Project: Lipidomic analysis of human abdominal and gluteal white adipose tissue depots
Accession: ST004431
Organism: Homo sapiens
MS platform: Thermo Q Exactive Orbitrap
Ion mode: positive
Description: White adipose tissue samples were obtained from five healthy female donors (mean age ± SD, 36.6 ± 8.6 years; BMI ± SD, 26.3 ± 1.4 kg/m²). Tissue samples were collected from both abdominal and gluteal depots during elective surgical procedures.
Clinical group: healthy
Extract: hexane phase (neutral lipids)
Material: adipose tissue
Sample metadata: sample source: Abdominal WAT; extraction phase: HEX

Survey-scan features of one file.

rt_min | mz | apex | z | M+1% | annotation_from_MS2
19.07 | 837.694 | 9.3e6 | 1 | 59 |
19.07 | 912.762 | 2.1e6 | 1 | 71 |
19.12 | 806.724 | 1.3e8 | 1 | 56 | TG 47:2, C50H92O6 [M+NH4]+
19.12 | 884.770 | 5.2e7 | 1 | 61 |
19.12 | 811.680 | 8.9e6 | 1 | 58 | C50H92O6 [M+Na]+
19.12 | 889.726 | 3.5e6 | 1 | 60 |
19.12 | 804.779 | 2.2e6 | 1 | 63 |
19.16 | 858.755 | 1.1e8 | 1 | 59 | TG 51:4, C54H96O6 [M+NH4]+
19.16 | 754.693 | 5.6e7 | 1 | 52 | TG 43:0, C46H88O6 [M+NH4]+
19.16 | 863.710 | 8.2e6 | 1 | 55 | C54H96O6 [M+Na]+
19.16 | 759.649 | 4.0e6 | 1 | 57 | C46H88NaO6+
19.20 | 948.801 | 4.8e7 | 1 | 66 |
19.20 | 927.741 | 1.2e7 | 1 | 66 | C59H100O6 [M+Na]+
19.20 | 934.786 | 3.3e6 | 1 | 68 | TG 57:8, C60H100O6 [M+NH4]+
19.20 | 953.756 | 2.9e6 | 1 | 61 |
19.20 | 921.830 | 2.8e6 | 1 | 74 |
19.20 | 943.716 | 2.3e6 | 1 | 66 |
19.25 | 922.786 | 2.4e8 | 1 | 64 | TG 56:7, C59H100O6 [M+NH4]+
19.25 | 910.786 | 6.5e6 | 1 | 61 | TG 55:6, C58H100O6 [M+NH4]+
19.25 | 974.818 | 2.1e6 | - | - | TG 60:9, C63H104O6 [M+NH4]+
19.29 | 851.710 | 3.8e7 | 1 | 62 | C53H96O6 [M+Na]+
19.29 | 867.683 | 5.2e6 | 1 | 60 |
19.29 | 919.697 | 2.9e6 | 1 | 52 |
19.34 | 908.770 | 4.7e6 | 1 | 61 | TG 55:7, C58H98O6 [M+NH4]+
19.38 | 603.535 | 3.3e6 | 1 | 32 | C39H71O4+
19.38 | 820.866 | 1.8e6 | - | - |
19.42 | 820.740 | 1.7e9 | 1 | 57 | TG 48:2, C51H94O6 [M+NH4]+
19.42 | 825.694 | 3.6e7 | 1 | 59 | C51H94O6 [M+Na]+
19.42 | 877.725 | 2.8e7 | - | - | C55H98O6 [M+Na]+
19.42 | 521.457 | 1.0e7 | 1 | 37 | C33H62O5 [M+H-H2O]+
19.42 | 879.730 | 6.2e6 | - | - |
19.42 | 575.503 | 5.9e6 | 1 | 42 | C37H67O4+
19.42 | 841.667 | 5.0e6 | 1 | 41 |
19.42 | 803.711 | 1.7e6 | - | - | C51H94O6 [M+H]+
19.47 | 573.489 | 3.0e6 | - | - |
19.51 | 547.473 | 4.5e6 | 1 | 43 | C35H63O4+
19.51 | 846.646 | 3.3e6 | 1 | 64 |
19.55 | 846.755 | 1.5e9 | 1 | 59 | TG 50:3, C53H96O6 [M+NH4]+
19.55 | 549.488 | 7.6e6 | 1 | 39 | C35H66O5 [M+H-H2O]+
19.55 | 898.878 | 6.6e6 | 1 | 67 |
